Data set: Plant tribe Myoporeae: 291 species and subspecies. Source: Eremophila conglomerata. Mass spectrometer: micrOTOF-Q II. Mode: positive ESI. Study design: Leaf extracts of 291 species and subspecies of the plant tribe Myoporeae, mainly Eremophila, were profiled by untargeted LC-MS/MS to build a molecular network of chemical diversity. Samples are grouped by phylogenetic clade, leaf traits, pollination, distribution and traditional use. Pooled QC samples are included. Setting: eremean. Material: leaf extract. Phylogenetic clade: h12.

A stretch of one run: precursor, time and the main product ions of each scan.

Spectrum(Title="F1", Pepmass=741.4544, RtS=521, peakList=[
    (317.211,100.00),
    (335.221,98.88),
    (353.232,37.30),
    (318.213,25.76),
    (336.224,22.68),
    (299.197,20.78),
    (354.228,8.91),
    (289.213,6.64),
    (291.193,5.15),
    (337.232,4.54),
    (300.201,4.46),
    (388.263,4.28),
    (271.202,4.13),
    (319.219,3.87),
    (371.248,3.57),
    (389.279,2.64),
    (316.206,2.51),
    (333.201,2.29)
])

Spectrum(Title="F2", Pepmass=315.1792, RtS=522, peakList=[
    (157.100,100.00),
    (145.101,95.31),
    (159.115,86.08),
    (119.085,82.47),
    (137.061,60.84),
    (187.150,56.88),
    (113.023,51.76),
    (81.069,46.83),
    (185.130,41.70),
    (95.086,40.99),
    (251.178,36.91),
    (175.111,27.56),
    (131.087,27.22),
    (171.117,26.66),
    (223.145,26.03),
    (115.037,24.48),
    (135.083,23.77),
    (107.085,23.35)
])

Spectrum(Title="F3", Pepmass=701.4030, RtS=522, peakList=[
    (297.184,100.00),
    (315.194,51.17),
    (279.174,27.54),
    (298.186,20.17),
    (316.198,14.48),
    (159.118,12.90),
    (187.149,11.53),
    (333.206,8.37),
    (251.180,7.68),
    (269.190,7.51),
    (261.164,7.41),
    (157.099,7.24),
    (137.059,6.55),
    (119.083,6.43),
    (280.172,5.84),
    (317.203,5.59),
    (335.220,5.37),
    (241.122,5.35)
])

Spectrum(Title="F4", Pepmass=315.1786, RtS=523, peakList=[
    (157.101,100.00),
    (159.116,76.51),
    (119.084,74.12),
    (145.101,73.78),
    (187.147,58.89),
    (251.176,36.99),
    (137.060,34.01),
    (185.130,33.96),
    (105.071,32.54),
    (81.070,31.59),
    (279.170,31.20),
    (113.024,29.79),
    (95.085,28.71),
    (131.084,28.71),
    (223.148,28.25),
    (171.114,24.99),
    (197.132,23.35),
    (107.085,22.39)
])

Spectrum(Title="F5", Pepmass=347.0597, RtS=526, peakList=[
    (332.053,100.00),
    (331.044,62.06),
    (314.045,57.07),
    (297.039,41.88),
    (317.023,27.27),
    (289.031,18.68),
    (315.055,15.21),
    (286.048,14.76),
    (137.056,13.25),
    (333.051,12.95),
    (285.185,11.75),
    (290.049,11.14),
    (345.094,10.84),
    (298.052,10.69),
    (289.090,10.09),
    (168.017,9.49),
    (193.126,9.49),
    (179.073,9.19)
])

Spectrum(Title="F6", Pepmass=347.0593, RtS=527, peakList=[
    (332.057,100.00),
    (314.040,78.97),
    (331.043,66.81),
    (289.033,58.78),
    (297.046,30.11),
    (317.029,25.36),
    (286.046,24.13),
    (137.060,20.63),
    (333.052,19.80),
    (285.185,16.91),
    (145.103,14.64),
    (315.048,14.23),
    (133.099,13.41),
    (331.163,12.78),
    (298.032,12.58),
    (267.225,12.17),
    (258.073,11.55),
    (314.163,11.34)
])

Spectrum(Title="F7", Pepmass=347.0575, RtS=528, peakList=[
    (332.049,100.00),
    (331.043,70.70),
    (314.038,56.61),
    (317.024,54.41),
    (297.038,43.57),
    (137.059,33.12),
    (289.038,24.69),
    (315.039,15.87),
    (161.083,15.46),
    (285.193,15.27),
    (107.083,13.45),
    (295.182,13.05),
    (309.128,12.65),
    (286.042,12.05),
    (191.092,11.85),
    (99.043,11.65),
    (173.128,11.65),
    (199.128,11.44)
])

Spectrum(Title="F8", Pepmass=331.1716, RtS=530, peakList=[
    (137.060,100.00),
    (107.084,37.72),
    (135.080,37.50),
    (147.117,35.47),
    (81.072,33.57),
    (145.097,31.54),
    (119.085,28.49),
    (95.085,27.25),
    (187.144,21.62),
    (185.131,20.72),
    (171.117,20.39),
    (157.102,19.37),
    (123.045,18.36),
    (209.134,18.36),
    (113.025,18.02),
    (133.101,17.46),
    (313.175,17.46),
    (201.165,17.35)
])

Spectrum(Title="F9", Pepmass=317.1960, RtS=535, peakList=[
    (157.101,100.00),
    (223.147,49.54),
    (225.164,47.97),
    (119.086,43.77),
    (187.149,41.72),
    (145.104,32.23),
    (211.147,29.27),
    (105.069,28.69),
    (209.129,25.63),
    (171.115,22.01),
    (183.118,20.03),
    (185.131,19.29),
    (69.033,16.65),
    (131.087,16.56),
    (281.192,16.56),
    (263.184,16.08),
    (207.119,15.42),
    (169.104,14.18)
])

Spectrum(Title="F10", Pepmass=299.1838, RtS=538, peakList=[
    (223.147,100.00),
    (157.101,62.84),
    (225.164,47.02),
    (169.099,44.36),
    (211.147,38.23),
    (171.121,22.84),
    (224.155,22.40),
    (197.132,20.62),
    (207.114,18.04),
    (263.179,18.04),
    (156.090,16.89),
    (119.084,16.17),
    (143.084,15.91),
    (170.105,15.47),
    (226.165,15.38),
    (183.117,14.31),
    (185.130,13.95),
    (221.132,13.24)
])

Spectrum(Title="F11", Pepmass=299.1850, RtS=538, peakList=[
    (223.147,100.00),
    (211.146,54.10),
    (157.100,53.52),
    (169.097,47.78),
    (225.162,40.82),
    (183.117,33.11),
    (197.129,24.08),
    (119.085,22.40),
    (263.176,21.51),
    (185.130,19.42),
    (171.117,19.23),
    (142.079,17.64),
    (224.153,17.64),
    (143.086,16.46),
    (155.088,14.37),
    (209.134,14.27),
    (253.199,14.27),
    (95.085,14.07)
])

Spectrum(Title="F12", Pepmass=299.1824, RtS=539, peakList=[
    (223.148,100.00),
    (157.101,54.15),
    (225.163,46.41),
    (169.101,34.59),
    (211.149,28.08),
    (197.134,20.45),
    (171.115,20.00),
    (119.083,19.56),
    (263.175,18.57),
    (95.083,15.03),
    (183.114,14.70),
    (156.089,12.38),
    (185.130,12.27),
    (159.115,11.93),
    (248.168,11.38),
    (253.198,11.27),
    (83.085,11.16),
    (105.068,10.28)
])

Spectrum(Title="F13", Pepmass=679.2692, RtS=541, peakList=[
    (291.089,100.00),
    (167.033,90.04),
    (177.053,83.89),
    (309.093,50.39),
    (97.030,32.35),
    (178.057,24.34),
    (292.087,21.61),
    (209.156,11.97),
    (133.105,10.55),
    (191.147,10.35),
    (245.112,10.14),
    (310.106,9.64),
    (339.150,8.83),
    (192.145,8.01),
    (207.067,7.51),
    (245.076,6.79),
    (506.199,6.79),
    (98.032,6.39)
])

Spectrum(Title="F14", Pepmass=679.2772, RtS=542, peakList=[
    (177.053,100.00),
    (291.087,76.51),
    (167.033,70.95),
    (309.099,42.46),
    (191.145,22.18),
    (97.027,21.97),
    (292.086,19.78),
    (245.081,7.62),
    (209.156,7.42),
    (331.180,6.80),
    (339.105,6.80),
    (313.185,6.32),
    (133.100,5.91),
    (293.088,5.77),
    (137.096,5.29),
    (273.072,5.29),
    (310.100,4.81),
    (223.739,4.74)
])

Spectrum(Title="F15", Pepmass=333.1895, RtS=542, peakList=[
    (175.146,100.00),
    (203.141,68.55),
    (139.075,54.20),
    (137.060,47.44),
    (185.132,35.55),
    (119.085,31.93),
    (159.117,31.13),
    (269.186,27.98),
    (81.070,27.91),
    (145.102,26.15),
    (157.099,25.78),
    (133.101,24.16),
    (173.131,21.80),
    (69.031,18.51),
    (95.086,18.43),
    (109.064,17.85),
    (107.086,17.55),
    (147.113,16.66)
])

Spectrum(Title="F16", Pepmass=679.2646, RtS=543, peakList=[
    (177.053,100.00),
    (291.085,90.87),
    (167.031,71.39),
    (309.096,44.90),
    (97.028,30.15),
    (292.086,20.13),
    (191.138,17.18),
    (209.151,14.58),
    (310.100,13.23),
    (178.061,12.88),
    (207.063,8.59),
    (273.072,8.14),
    (333.202,8.14),
    (315.195,7.87),
    (246.082,7.24),
    (339.106,6.26),
    (431.315,6.26),
    (167.128,5.90)
])

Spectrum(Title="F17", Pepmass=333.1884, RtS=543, peakList=[
    (175.147,100.00),
    (139.075,73.63),
    (203.141,60.01),
    (269.189,32.54),
    (69.033,28.52),
    (137.062,27.86),
    (119.085,24.40),
    (147.115,24.07),
    (135.082,23.49),
    (159.114,22.51),
    (133.103,22.38),
    (157.101,22.05),
    (81.069,21.59),
    (115.040,21.13),
    (107.084,20.87),
    (173.129,19.96),
    (185.132,19.84),
    (95.085,19.31)
])

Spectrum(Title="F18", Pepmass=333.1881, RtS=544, peakList=[
    (175.149,100.00),
    (139.076,76.66),
    (203.143,66.80),
    (137.060,43.14),
    (185.132,36.35),
    (269.192,30.71),
    (133.101,28.47),
    (69.033,27.71),
    (119.087,25.98),
    (173.132,25.90),
    (145.102,25.46),
    (135.080,23.67),
    (115.038,22.64),
    (201.163,22.13),
    (81.070,21.61),
    (223.143,21.52),
    (107.084,20.24),
    (176.150,20.07)
])

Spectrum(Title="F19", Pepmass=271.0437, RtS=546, peakList=[
    (153.017,100.00),
    (119.087,64.60),
    (161.085,38.21),
    (119.057,37.08),
    (81.069,35.40),
    (105.094,28.09)
])

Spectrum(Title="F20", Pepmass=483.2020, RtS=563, peakList=[
    (235.169,100.00),
    (236.176,25.71),
    (217.161,19.37),
    (189.170,8.03),
    (173.175,5.62),
    (177.128,5.12)
])

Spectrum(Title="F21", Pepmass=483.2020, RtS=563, peakList=[
    (235.169,100.00),
    (236.176,18.73),
    (217.163,12.16),
    (147.123,6.35),
    (299.195,5.20),
    (161.127,4.97),
    (237.172,4.43),
    (121.105,4.05),
    (72.084,3.75)
])

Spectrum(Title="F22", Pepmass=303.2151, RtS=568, peakList=[
    (286.046,100.00),
    (287.050,76.27),
    (301.070,49.49),
    (288.047,11.68),
    (169.008,8.07),
    (147.076,7.09),
    (258.056,6.82),
    (131.083,5.78),
    (168.006,5.13),
    (259.080,4.20),
    (161.096,3.76),
    (81.068,3.49),
    (107.094,3.44),
    (145.101,2.95),
    (133.156,2.89),
    (170.009,2.89),
    (286.221,2.78),
    (111.075,2.73)
])

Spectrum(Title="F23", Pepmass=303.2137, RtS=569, peakList=[
    (286.045,100.00),
    (287.051,79.10),
    (301.071,28.10),
    (288.052,13.31),
    (143.088,6.04),
    (267.210,5.09),
    (79.063,5.02),
    (168.002,4.96),
    (259.083,4.48),
    (107.089,4.35),
    (258.054,4.14),
    (111.082,4.07),
    (151.109,4.07),
    (147.078,4.00),
    (287.190,3.80),
    (197.151,3.53)
])

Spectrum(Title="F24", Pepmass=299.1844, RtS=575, peakList=[
    (286.048,100.00),
    (223.145,21.69),
    (145.101,13.04),
    (157.100,11.98),
    (287.062,10.56),
    (169.097,10.35),
    (105.070,7.51),
    (211.142,7.16),
    (168.004,6.81),
    (197.137,6.09),
    (183.114,5.95),
    (95.085,5.88),
    (144.089,5.67),
    (143.081,5.53),
    (159.119,5.25),
    (225.160,4.96),
    (209.134,4.89),
    (186.134,4.82)
])

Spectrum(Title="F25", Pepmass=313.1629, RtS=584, peakList=[
    (277.159,100.00),
    (215.141,88.53),
    (295.172,87.11),
    (239.111,44.43),
    (262.136,35.64),
    (257.118,33.45),
    (185.096,32.96),
    (253.119,32.62),
    (173.095,32.30),
    (175.112,31.40),
    (280.147,28.93),
    (214.135,28.86),
    (211.109,28.76),
    (267.176,28.03),
    (213.126,26.98),
    (238.097,25.24),
    (265.122,25.17),
    (225.125,24.18)
])

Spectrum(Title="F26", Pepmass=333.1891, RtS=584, peakList=[
    (316.056,100.00),
    (331.080,77.05),
    (317.061,74.76),
    (145.099,23.51),
    (175.111,17.47),
    (137.059,17.18),
    (157.101,16.30),
    (107.083,15.52),
    (187.150,14.05),
    (146.102,12.59),
    (161.096,12.59),
    (223.152,12.59),
    (211.140,11.41),
    (185.130,11.22),
    (187.117,10.83),
    (273.172,10.73),
    (81.071,10.34),
    (229.160,9.85)
])

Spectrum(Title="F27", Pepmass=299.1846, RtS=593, peakList=[
    (286.046,100.00),
    (159.117,12.90),
    (145.101,7.89),
    (285.039,6.85),
    (105.072,5.55),
    (223.148,4.84),
    (258.051,4.38),
    (119.085,4.13),
    (169.100,4.05),
    (225.163,3.92),
    (95.086,3.63),
    (107.083,3.53),
    (287.053,3.23),
    (211.148,3.21),
    (143.087,2.78),
    (185.129,2.78),
    (81.072,2.50),
    (183.115,2.46)
])

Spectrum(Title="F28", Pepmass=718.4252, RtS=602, peakList=[
    (368.242,100.00),
    (315.197,34.96),
    (369.243,23.18),
    (333.202,15.38),
    (297.185,13.24),
    (316.199,9.56),
    (369.291,9.34),
    (334.233,7.58),
    (205.162,6.18),
    (269.177,5.81),
    (334.202,5.15),
    (370.248,5.00),
    (413.898,4.86),
    (331.191,4.49),
    (351.110,3.60)
])

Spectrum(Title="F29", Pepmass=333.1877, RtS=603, peakList=[
    (331.080,100.00),
    (316.057,86.67),
    (298.047,57.67),
    (315.051,46.73),
    (299.048,44.12),
    (317.059,43.55),
    (273.040,29.15),
    (281.047,19.35),
    (301.036,18.46),
    (297.039,14.90),
    (282.045,14.31),
    (274.044,12.62),
    (302.038,12.51),
    (137.058,11.10),
    (300.057,9.04),
    (270.058,9.03),
    (318.061,7.93),
    (81.070,6.38)
])

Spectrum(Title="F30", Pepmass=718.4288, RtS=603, peakList=[
    (368.243,100.00),
    (315.197,45.56),
    (369.249,28.78),
    (316.205,16.55),
    (333.207,10.59),
    (297.185,9.99),
    (137.063,9.62),
    (334.201,6.71),
    (370.298,5.52),
    (164.133,5.15),
    (370.246,4.85),
    (185.153,4.55),
    (206.169,4.55),
    (360.143,4.32),
    (364.236,4.32),
    (205.155,4.10),
    (331.166,4.03),
    (165.048,3.73)
])

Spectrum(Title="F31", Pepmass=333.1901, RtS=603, peakList=[
    (331.080,100.00),
    (316.056,93.36),
    (298.045,62.50),
    (317.061,46.22),
    (315.049,45.92),
    (299.049,41.92),
    (273.042,33.20),
    (301.035,21.92),
    (281.044,18.66),
    (274.040,17.09),
    (282.048,15.88),
    (137.060,15.31),
    (297.043,14.16),
    (270.050,12.56),
    (302.034,12.12),
    (318.059,8.65),
    (81.071,7.93),
    (300.053,7.79)
])

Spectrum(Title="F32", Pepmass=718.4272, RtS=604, peakList=[
    (368.244,100.00),
    (315.194,60.64),
    (369.244,33.23),
    (316.193,15.55),
    (333.208,14.36),
    (313.189,9.34),
    (297.184,7.90),
    (188.071,5.18),
    (187.171,5.01),
    (331.248,4.84),
    (139.092,4.67),
    (291.103,4.59),
    (350.193,4.59),
    (351.295,4.50),
    (349.194,4.33),
    (332.220,4.25),
    (351.238,4.16),
    (370.230,4.16)
])

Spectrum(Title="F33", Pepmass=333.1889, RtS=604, peakList=[
    (316.056,100.00),
    (331.082,94.63),
    (315.048,55.03),
    (298.046,50.05),
    (317.059,42.43),
    (299.050,38.79),
    (273.037,25.56),
    (281.044,22.51),
    (301.034,20.45),
    (137.059,16.89),
    (297.040,15.95),
    (282.049,14.31),
    (302.041,13.05),
    (81.070,12.38),
    (274.042,11.04),
    (270.053,9.16),
    (269.189,8.48),
    (318.066,7.79)
])

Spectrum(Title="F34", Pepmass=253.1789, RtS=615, peakList=[
    (169.101,100.00),
    (211.150,30.27),
    (170.102,14.56),
    (212.149,9.55),
    (183.117,6.47),
    (156.117,5.62),
    (212.193,5.39),
    (107.095,4.93),
    (188.168,4.54),
    (143.112,3.78),
    (147.132,3.78)
])

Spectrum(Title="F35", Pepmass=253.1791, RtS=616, peakList=[
    (169.099,100.00),
    (211.146,41.55),
    (170.104,13.81),
    (212.154,6.26),
    (93.076,5.36),
    (154.075,4.30)
])

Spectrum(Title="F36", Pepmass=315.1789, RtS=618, peakList=[
    (239.143,100.00),
    (241.158,62.01),
    (227.143,30.44),
    (297.185,25.05),
    (185.096,23.58),
    (119.082,22.28),
    (242.159,20.83),
    (185.129,20.61),
    (159.115,19.31),
    (225.125,19.04),
    (279.177,17.80),
    (157.104,17.42),
    (199.109,17.04),
    (269.191,16.66),
    (187.147,16.49),
    (145.103,16.28),
    (240.147,15.09),
    (173.098,14.71)
])

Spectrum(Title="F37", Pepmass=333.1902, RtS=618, peakList=[
    (175.149,100.00),
    (203.142,69.48),
    (139.075,65.62),
    (119.084,30.30),
    (185.134,26.00),
    (69.033,25.32),
    (133.104,24.60),
    (173.133,24.07),
    (176.153,19.63),
    (145.100,18.47),
    (147.117,17.05),
    (159.118,16.96),
    (135.081,16.59),
    (157.101,14.81),
    (199.149,14.23),
    (105.070,14.07),
    (131.088,12.88),
    (331.077,12.82)
])

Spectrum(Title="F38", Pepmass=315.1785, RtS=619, peakList=[
    (239.143,100.00),
    (241.159,86.91),
    (297.184,36.72),
    (185.134,34.40),
    (185.095,31.18),
    (227.139,29.25),
    (240.148,25.68),
    (213.126,23.32),
    (269.190,19.65),
    (173.094,18.73),
    (159.114,17.66),
    (199.114,16.70),
    (242.164,13.93),
    (279.175,13.89),
    (95.086,13.60),
    (225.128,13.04),
    (223.145,11.93),
    (145.100,11.56)
])

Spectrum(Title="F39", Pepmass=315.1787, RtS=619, peakList=[
    (239.143,100.00),
    (241.159,62.35),
    (227.142,28.03),
    (297.186,26.46),
    (185.095,23.43),
    (269.192,21.75),
    (185.130,21.26),
    (213.127,19.25),
    (240.146,16.22),
    (242.163,14.36),
    (279.174,14.36),
    (225.128,13.33),
    (145.100,10.77),
    (199.112,10.07),
    (237.125,9.70),
    (223.149,9.21),
    (187.111,8.58),
    (159.116,8.14)
])

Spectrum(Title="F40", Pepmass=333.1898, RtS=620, peakList=[
    (175.146,100.00),
    (203.144,76.37),
    (139.075,55.71),
    (119.086,38.13),
    (133.101,27.66),
    (185.134,24.61),
    (145.101,23.93),
    (173.133,23.89),
    (115.039,23.74),
    (69.033,21.98),
    (107.086,17.38),
    (159.117,17.18),
    (135.080,16.92),
    (147.117,15.12),
    (187.148,15.12),
    (105.073,14.94),
    (87.045,14.40),
    (205.159,13.46)
])

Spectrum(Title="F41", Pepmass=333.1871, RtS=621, peakList=[
    (175.146,100.00),
    (203.143,79.93),
    (139.075,53.12),
    (133.101,42.29),
    (119.085,34.16),
    (185.131,32.01),
    (69.033,30.74),
    (157.102,26.71),
    (205.158,26.22),
    (173.134,24.48),
    (115.040,24.33),
    (95.086,22.90),
    (145.100,21.28),
    (107.087,20.67),
    (187.144,19.49),
    (271.203,19.45),
    (147.115,18.47),
    (93.068,18.12)
])

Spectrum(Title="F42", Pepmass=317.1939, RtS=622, peakList=[
    (239.143,100.00),
    (241.156,84.57),
    (189.163,62.84),
    (227.141,61.87),
    (119.086,53.22),
    (81.070,52.93),
    (223.146,52.15),
    (242.159,50.54),
    (185.134,48.66),
    (159.120,47.88),
    (209.132,47.53),
    (95.088,46.75),
    (145.101,46.66),
    (187.149,45.97),
    (240.145,42.85),
    (169.098,41.72),
    (121.103,39.04),
    (139.070,38.48)
])

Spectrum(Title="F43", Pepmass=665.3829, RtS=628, peakList=[
    (315.194,100.00),
    (297.184,75.39),
    (279.172,22.71),
    (316.203,20.29),
    (137.059,13.73),
    (298.188,13.67),
    (159.117,12.76),
    (187.144,9.22),
    (333.203,9.09),
    (251.177,7.42),
    (119.088,5.79),
    (269.189,5.64),
    (280.173,5.08),
    (187.077,4.75),
    (157.103,3.87),
    (201.158,3.87),
    (299.199,3.78),
    (160.129,3.54)
])

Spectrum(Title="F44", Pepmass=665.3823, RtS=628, peakList=[
    (315.193,100.00),
    (297.183,93.31),
    (298.185,27.20),
    (316.199,26.78),
    (137.059,20.91),
    (279.172,16.48),
    (159.117,10.68),
    (187.146,8.82),
    (269.187,6.59),
    (333.201,5.94),
    (187.071,5.60),
    (203.178,5.42),
    (251.179,4.77),
    (317.196,4.50),
    (185.129,4.43),
    (280.176,4.43),
    (119.087,3.78),
    (281.182,3.43)
])

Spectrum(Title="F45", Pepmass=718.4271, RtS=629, peakList=[
    (315.196,100.00),
    (297.183,57.71),
    (333.204,51.22),
    (316.200,18.96),
    (334.208,16.86),
    (368.246,13.56),
    (298.187,13.33),
    (279.178,8.28),
    (317.214,5.73),
    (335.211,5.36),
    (369.239,4.67),
    (269.192,4.10),
    (159.118,3.46),
    (137.056,3.19),
    (370.267,3.00),
    (299.187,2.89),
    (187.150,2.70),
    (341.362,2.70)
])

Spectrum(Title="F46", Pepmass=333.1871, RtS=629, peakList=[
    (137.059,100.00),
    (159.117,58.20),
    (81.069,29.35),
    (227.140,23.75),
    (145.102,20.21),
    (119.087,19.87),
    (109.065,18.65),
    (187.146,18.14),
    (185.132,17.24),
    (175.111,16.37),
    (297.184,16.37),
    (95.087,16.13),
    (279.176,16.05),
    (251.181,15.54),
    (157.102,14.81),
    (161.093,11.34),
    (177.127,10.93),
    (213.126,10.78)
])

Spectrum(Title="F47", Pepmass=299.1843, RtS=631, peakList=[
    (223.145,100.00),
    (157.099,61.33),
    (225.164,56.54),
    (169.101,45.07),
    (211.149,42.16),
    (197.131,32.76),
    (171.117,32.52),
    (251.176,31.71),
    (183.115,31.47),
    (209.130,30.10),
    (224.149,24.02),
    (145.104,21.85),
    (159.113,19.18),
    (95.088,17.64),
    (195.112,15.61),
    (207.112,15.37),
    (155.083,14.72),
    (263.178,14.48)
])

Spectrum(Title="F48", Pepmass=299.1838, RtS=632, peakList=[
    (223.148,100.00),
    (157.101,85.35),
    (225.162,65.04),
    (211.149,50.05),
    (169.101,39.60),
    (197.133,38.79),
    (171.117,26.20),
    (224.148,23.49),
    (183.118,22.34),
    (209.131,21.53),
    (253.186,17.36),
    (119.085,16.35),
    (145.100,15.54),
    (185.131,15.14),
    (159.116,14.73),
    (143.084,14.23),
    (263.177,13.83),
    (207.116,12.73)
])

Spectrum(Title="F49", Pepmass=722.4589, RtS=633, peakList=[
    (299.200,100.00),
    (317.209,94.09),
    (335.221,36.55),
    (370.256,33.03),
    (300.204,18.65),
    (318.217,17.49),
    (281.190,17.41),
    (336.227,8.08),
    (371.262,6.81),
    (157.102,4.59),
    (282.192,4.41),
    (187.150,4.25),
    (319.219,3.43),
    (315.195,2.85),
    (301.203,2.74),
    (315.225,2.66),
    (316.205,2.53),
    (263.178,2.43)
])

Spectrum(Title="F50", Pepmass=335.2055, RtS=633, peakList=[
    (157.102,100.00),
    (223.146,56.30),
    (119.085,52.49),
    (169.099,39.53),
    (187.151,36.21),
    (145.101,33.52),
    (139.073,32.74),
    (271.204,31.37),
    (225.164,30.22),
    (211.148,28.12),
    (159.116,26.27),
    (209.129,23.03),
    (105.070,22.99),
    (185.132,22.99),
    (197.133,22.67),
    (263.178,21.59),
    (171.118,21.08),
    (175.111,20.46)
])

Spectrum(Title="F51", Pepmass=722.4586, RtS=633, peakList=[
    (299.200,100.00),
    (317.211,98.29),
    (335.221,36.60),
    (370.259,32.64),
    (318.213,21.86),
    (281.188,18.04),
    (300.204,16.72),
    (336.226,9.42),
    (157.100,7.64),
    (371.262,5.83),
    (187.147,3.05),
    (282.188,2.56),
    (316.215,2.53),
    (368.238,2.47),
    (301.202,1.89),
    (271.208,1.83),
    (319.224,1.74),
    (297.186,1.71)
])

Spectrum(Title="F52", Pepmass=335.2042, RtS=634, peakList=[
    (157.101,100.00),
    (223.147,65.23),
    (119.086,46.19),
    (145.102,41.36),
    (225.160,39.94),
    (169.102,38.65),
    (187.146,36.74),
    (211.147,33.47),
    (139.075,30.03),
    (281.188,25.51),
    (197.132,23.61),
    (185.132,22.92),
    (171.116,22.19),
    (105.070,21.01),
    (271.205,20.96),
    (159.116,20.40),
    (299.204,19.54),
    (183.117,18.03)
])

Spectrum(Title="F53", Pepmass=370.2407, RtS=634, peakList=[
    (157.101,100.00),
    (281.192,69.04),
    (223.144,66.70),
    (119.087,47.80),
    (187.147,45.68),
    (263.179,39.26),
    (225.163,30.86),
    (185.132,21.74),
    (209.133,21.17),
    (299.197,21.17),
    (282.189,20.68),
    (145.099,20.61),
    (224.149,17.92),
    (211.147,16.77),
    (158.101,13.76),
    (207.115,11.65),
    (97.103,11.24),
    (171.116,11.24)
])

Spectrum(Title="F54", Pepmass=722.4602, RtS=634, peakList=[
    (299.200,100.00),
    (317.210,96.14),
    (370.258,37.57),
    (335.220,33.67),
    (318.214,25.02),
    (300.205,19.82),
    (281.191,18.10),
    (371.260,7.14),
    (336.221,7.09),
    (157.101,5.11),
    (282.185,4.70),
    (187.148,3.55),
    (316.200,3.19),
    (301.207,3.16),
    (315.198,2.62),
    (317.362,2.43),
    (263.174,2.09),
    (319.216,2.02)
])

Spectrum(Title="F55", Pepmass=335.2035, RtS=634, peakList=[
    (157.101,100.00),
    (119.086,56.93),
    (223.150,47.27),
    (169.102,34.55),
    (225.162,34.42),
    (187.147,33.28),
    (139.076,31.79),
    (145.098,28.39),
    (185.133,27.25),
    (211.149,27.25),
    (175.110,24.07),
    (159.118,22.72),
    (197.133,22.58),
    (253.195,22.38),
    (171.116,22.05),
    (143.085,20.35),
    (281.184,20.35),
    (263.180,20.29)
])

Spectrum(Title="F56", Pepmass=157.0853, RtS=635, peakList=[
    (142.077,100.00),
    (141.070,60.79),
    (115.051,15.19),
    (143.081,15.06),
    (129.068,7.74),
    (105.068,6.46),
    (155.080,6.29),
    (144.091,3.12),
    (128.092,2.89),
    (117.075,2.83)
])

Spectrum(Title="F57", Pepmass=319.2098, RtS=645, peakList=[
    (95.085,100.00),
    (121.100,91.02),
    (81.069,90.04),
    (93.070,80.03),
    (119.086,56.45),
    (189.164,53.03),
    (105.071,42.68),
    (161.132,41.50),
    (111.080,36.79),
    (109.101,35.94),
    (147.118,32.18),
    (133.101,29.88),
    (159.115,27.66),
    (107.086,27.61),
    (145.101,25.73),
    (135.116,25.29),
    (191.181,23.00),
    (191.104,19.95)
])

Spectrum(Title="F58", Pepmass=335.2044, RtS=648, peakList=[
    (95.049,100.00),
    (135.079,87.60),
    (119.084,80.76),
    (95.084,78.32),
    (159.116,60.55),
    (173.129,57.42),
    (145.102,49.32),
    (175.114,46.68),
    (161.095,40.89),
    (93.072,40.16),
    (107.085,39.65),
    (199.147,39.43),
    (185.095,39.11),
    (121.101,38.70),
    (105.068,38.06),
    (161.133,37.01),
    (109.101,36.60),
    (81.071,36.28)
])

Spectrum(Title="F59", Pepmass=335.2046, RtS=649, peakList=[
    (95.050,100.00),
    (135.082,76.71),
    (107.085,62.45),
    (119.085,57.81),
    (175.110,50.20),
    (161.133,45.21),
    (95.085,44.73),
    (161.097,39.70),
    (121.066,38.23),
    (145.101,37.04),
    (109.102,35.28),
    (173.132,33.76),
    (121.102,33.69),
    (159.117,33.69),
    (93.070,33.40),
    (189.128,31.93),
    (173.096,30.47),
    (203.142,28.66)
])

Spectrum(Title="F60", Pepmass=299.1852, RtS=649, peakList=[
    (121.102,100.00),
    (145.100,94.34),
    (81.069,80.96),
    (159.117,78.52),
    (95.086,72.85),
    (93.069,68.70),
    (105.070,62.45),
    (147.115,58.15),
    (107.085,51.51),
    (161.132,49.85),
    (95.049,47.63),
    (119.085,44.75),
    (109.100,43.51),
    (187.146,43.31),
    (67.054,42.63),
    (133.100,39.75),
    (223.147,37.16),
    (111.079,30.32)
])
